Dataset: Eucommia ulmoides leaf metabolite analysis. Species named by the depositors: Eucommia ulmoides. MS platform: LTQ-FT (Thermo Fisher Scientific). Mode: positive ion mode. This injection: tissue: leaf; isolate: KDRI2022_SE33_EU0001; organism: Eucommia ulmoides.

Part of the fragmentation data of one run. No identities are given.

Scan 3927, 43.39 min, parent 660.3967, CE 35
463.3083 <100>
607.3467 <99>
445.3220 <20>

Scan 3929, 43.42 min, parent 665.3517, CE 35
453.2306 <100>

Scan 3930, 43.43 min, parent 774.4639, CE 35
543.3930 <100>
479.2722 <49>
461.3076 <44>
525.4261 <43>
541.2611 <36>
481.2726 <35>
559.3150 <34>
549.3469 <19>
533.3403 <18>
465.1891 <17>
687.4501 <14>
349.2496 <14>
705.3044 <13>
756.4623 <12>
285.2021 <12>
467.3125 <10>
267.2359 <10>
482.3207 <10>

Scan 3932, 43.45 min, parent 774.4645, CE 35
543.3690 <100>
479.2625 <52>
559.3685 <41>
461.2872 <40>
525.4374 <37>
541.3365 <30>
481.2145 <26>
549.3762 <20>
533.2769 <19>
465.2426 <16>
285.2544 <14>
687.2884 <13>
623.2112 <12>
267.1790 <11>
507.3752 <10>
705.3840 <10>
756.3411 <10>
349.2510 <10>

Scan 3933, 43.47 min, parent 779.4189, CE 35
693.3528 <100>
761.3810 <25>
551.2802 <16>
469.3134 <11>
681.3781 <5>

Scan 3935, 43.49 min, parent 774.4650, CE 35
543.4366 <100>
479.2260 <52>
559.3463 <42>
461.3237 <41>
525.3948 <38>
541.3570 <36>
481.2435 <25>
549.3959 <13>
285.1501 <13>
533.2693 <13>
267.2137 <12>
349.3586 <12>
465.2812 <11>
705.3856 <11>
756.3708 <10>
687.3332 <9>
482.2668 <9>
269.2703 <8>

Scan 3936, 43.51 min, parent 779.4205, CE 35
693.3598 <100>
761.3766 <27>
469.2706 <13>
551.3333 <13>
681.4827 <5>

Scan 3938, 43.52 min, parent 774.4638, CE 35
543.3715 <100>
479.3171 <55>
461.2589 <53>
525.4213 <41>
559.3928 <38>
541.2607 <30>
481.2802 <26>
533.3176 <13>
285.2124 <13>
623.3834 <10>
467.3344 <10>
558.7690 <10>
349.2941 <10>
275.2994 <10>
756.4809 <9>
465.3157 <9>
687.4933 <9>
705.4247 <9>

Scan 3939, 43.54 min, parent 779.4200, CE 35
693.3853 <100>
761.4544 <26>
469.2595 <16>
551.3355 <11>
695.4667 <7>
681.4048 <6>

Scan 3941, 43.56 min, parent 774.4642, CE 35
543.3271 <100>
479.2943 <50>
461.4383 <37>
559.3419 <36>
525.3927 <35>
541.2928 <30>
549.3709 <21>
533.3234 <18>
465.3209 <15>
285.2805 <14>
349.2656 <14>
756.5641 <14>
705.4666 <12>
576.2343 <11>
275.1456 <10>
577.3542 <10>
623.2691 <10>
481.3204 <10>

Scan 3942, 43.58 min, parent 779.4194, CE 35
693.3675 <100>
761.4024 <33>
469.2352 <18>
695.4022 <14>
551.2902 <13>
760.3862 <7>
609.3367 <7>
525.2230 <6>
681.4152 <6>
677.4459 <6>

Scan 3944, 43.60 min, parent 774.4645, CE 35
543.3932 <100>
479.2256 <52>
559.3839 <49>
461.3378 <42>
525.3679 <36>
549.3460 <34>
541.4095 <33>
533.3698 <29>
576.3522 <22>
481.2800 <18>
558.3727 <18>
577.3426 <18>
756.1013 <16>
465.3519 <15>
703.2184 <14>
285.2546 <14>
467.0570 <12>
483.4138 <12>

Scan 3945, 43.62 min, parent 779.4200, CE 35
693.3615 <100>
761.4177 <44>
695.4086 <31>
469.2573 <22>
551.3619 <16>
525.2689 <14>
609.4173 <13>
677.4229 <10>
681.5002 <8>
535.2822 <6>
663.4266 <5>
760.2746 <5>
733.4930 <4>

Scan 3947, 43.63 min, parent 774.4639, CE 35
543.3456 <100>
549.4261 <77>
465.2203 <71>
559.3022 <53>
558.2830 <48>
479.3712 <45>
525.4162 <37>
576.3144 <37>
533.3743 <30>
461.3074 <30>
540.5192 <25>
467.2724 <25>
541.4031 <25>
577.2310 <21>
720.3968 <20>
756.3278 <20>
481.3283 <16>
550.6612 <15>

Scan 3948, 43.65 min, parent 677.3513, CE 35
465.2587 <100>
453.2377 <94>

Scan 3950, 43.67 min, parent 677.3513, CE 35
465.2690 <100>
453.2676 <97>

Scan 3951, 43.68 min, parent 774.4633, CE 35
465.3351 <100>
549.2593 <91>
551.3091 <69>
467.3145 <35>
550.2381 <33>
466.2684 <24>
543.5042 <21>
479.3089 <15>
559.5027 <10>
577.3837 <10>
525.3779 <9>
541.3894 <9>
533.2660 <8>
482.5546 <6>
333.2172 <6>
756.2387 <6>
483.4227 <5>
558.7873 <5>

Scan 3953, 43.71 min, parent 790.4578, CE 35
481.3599 <100>
565.2803 <92>
465.3633 <89>
575.3071 <84>
559.4528 <80>
495.2343 <73>
627.4707 <72>
541.3735 <65>
551.2525 <59>
301.1919 <54>
529.4587 <50>
772.4106 <49>
423.3011 <42>
269.1313 <41>
771.3976 <41>
349.3154 <37>
275.1526 <36>
577.2224 <33>

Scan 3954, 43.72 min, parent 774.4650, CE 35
465.2657 <100>
551.3015 <53>
549.3091 <42>
467.2259 <25>
550.3051 <15>
466.2404 <13>
333.2431 <6>
613.4303 <5>
705.3498 <5>

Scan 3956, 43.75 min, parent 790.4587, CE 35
565.3657 <100>
575.3846 <98>
465.2648 <89>
495.3073 <84>
627.5658 <66>
481.2263 <65>
559.4547 <60>
772.4106 <51>
541.3516 <51>
301.1685 <51>
529.3339 <47>
423.3667 <46>
349.3325 <45>
477.3416 <41>
549.2940 <40>
566.3278 <36>
771.4362 <31>
577.3317 <30>

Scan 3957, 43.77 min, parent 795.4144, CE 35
709.3167 <100>
777.3657 <14>
501.3756 <4>

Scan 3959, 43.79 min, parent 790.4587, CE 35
495.3264 <100>
575.4297 <77>
465.2794 <66>
529.3693 <57>
541.4622 <55>
559.4379 <50>
565.2001 <47>
771.5738 <44>
627.4385 <36>
577.3843 <36>
772.3781 <36>
349.3532 <34>
481.3912 <34>
301.2073 <32>
269.1694 <29>
423.2902 <28>
275.2935 <27>
549.6087 <26>

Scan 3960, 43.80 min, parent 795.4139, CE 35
709.3028 <100>
777.3286 <14>

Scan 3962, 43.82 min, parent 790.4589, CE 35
495.2856 <100>
529.4465 <58>
541.4536 <57>
465.2338 <54>
575.3391 <52>
565.3417 <51>
559.4016 <40>
627.5631 <38>
301.2183 <34>
269.3079 <31>
772.3343 <31>
275.2806 <27>
349.3361 <26>
423.2273 <25>
481.2048 <24>
771.5522 <23>
737.2676 <23>
267.2864 <20>

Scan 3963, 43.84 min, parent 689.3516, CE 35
465.2442 <100>

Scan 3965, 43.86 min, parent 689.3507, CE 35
465.2367 <100>

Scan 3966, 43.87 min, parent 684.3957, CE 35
666.3714 <100>
428.9800 <19>
625.8428 <18>
627.4294 <17>
454.3337 <13>
472.3491 <10>
631.3184 <7>
486.2513 <7>
563.5698 <7>
610.4910 <7>
638.2903 <7>
399.2192 <6>
553.2437 <6>
523.6163 <6>
597.6296 <6>
566.5788 <6>
574.8406 <5>
607.9242 <5>

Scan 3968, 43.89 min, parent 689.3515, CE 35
465.2556 <100>

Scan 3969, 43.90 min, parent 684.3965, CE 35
666.3525 <100>
454.2888 <28>
472.3766 <20>
522.4228 <14>
598.6067 <12>
648.4724 <11>
453.2971 <8>
621.2266 <7>
481.2114 <7>
578.4089 <6>
616.4058 <6>
625.4496 <6>
527.3627 <6>
543.5080 <5>
623.6462 <5>
626.5703 <5>
317.8987 <5>
602.3298 <4>

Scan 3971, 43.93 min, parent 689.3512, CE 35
465.2541 <100>
